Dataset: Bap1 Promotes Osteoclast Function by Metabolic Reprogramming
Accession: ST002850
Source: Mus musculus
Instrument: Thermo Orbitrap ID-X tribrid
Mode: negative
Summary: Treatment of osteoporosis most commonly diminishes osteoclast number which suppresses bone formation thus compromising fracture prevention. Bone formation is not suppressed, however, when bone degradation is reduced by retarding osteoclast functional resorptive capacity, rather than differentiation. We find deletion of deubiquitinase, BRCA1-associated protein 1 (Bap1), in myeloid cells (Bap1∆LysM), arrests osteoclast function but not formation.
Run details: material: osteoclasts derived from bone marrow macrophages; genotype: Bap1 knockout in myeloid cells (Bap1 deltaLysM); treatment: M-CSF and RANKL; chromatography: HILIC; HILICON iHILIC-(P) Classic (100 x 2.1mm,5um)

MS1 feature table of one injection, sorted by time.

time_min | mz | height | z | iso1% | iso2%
7.62 | 99.020 | 1.9e4 | - | - | -
7.62 | 91.040 | 1.3e4 | - | - | -
7.62 | 138.971 | 7.5e3 | - | - | -
7.62 | 241.060 | 3.3e3 | - | - | -
7.62 | 427.077 | 2.4e3 | - | - | -
7.62 | 447.062 | 1.9e3 | - | - | -
7.62 | 140.046 | 1.6e3 | - | - | -
7.62 | 215.093 | 1.4e3 | - | - | -
7.65 | 165.040 | 3.7e4 | 1 | 5 | -
7.65 | 300.040 | 2.3e4 | - | - | -
7.65 | 87.009 | 1.2e4 | - | - | -
7.65 | 116.035 | 1.1e4 | - | - | -
7.65 | 200.994 | 6.7e3 | - | - | -
7.65 | 424.976 | 5.4e3 | - | - | -
7.65 | 147.030 | 5.0e3 | - | - | -
7.65 | 323.028 | 3.2e3 | - | - | -
7.65 | 480.970 | 1.8e3 | - | - | -
7.65 | 228.032 | 1.7e3 | - | - | -
7.65 | 314.003 | 1.4e3 | - | - | -
7.68 | 312.008 | 1.7e4 | - | - | -
7.68 | 91.030 | 1.4e4 | - | - | -
7.68 | 390.981 | 1.1e4 | - | - | -
7.68 | 171.910 | 3.8e3 | - | - | -
7.68 | 389.985 | 2.0e3 | - | - | -
7.68 | 269.014 | 1.9e3 | - | - | -
7.68 | 446.960 | 1.9e3 | - | - | -
7.68 | 275.089 | 1.9e3 | - | - | -
7.68 | 179.020 | 1.6e3 | - | - | -
7.68 | 282.994 | 1.4e3 | - | - | -
7.72 | 210.972 | 7.3e3 | - | - | -
7.72 | 288.950 | 7.2e3 | - | - | -
7.72 | 88.990 | 4.9e3 | - | - | -
7.72 | 645.588 | 4.5e3 | - | - | -
7.72 | 186.965 | 2.8e3 | - | - | -
7.72 | 135.945 | 1.8e3 | - | - | -
7.72 | 132.995 | 1.6e3 | - | - | -
7.75 | 243.062 | 7.8e3 | - | - | -
7.75 | 652.174 | 6.3e3 | - | - | -
7.75 | 270.939 | 1.9e3 | - | - | -
7.75 | 276.932 | 1.6e3 | - | - | -
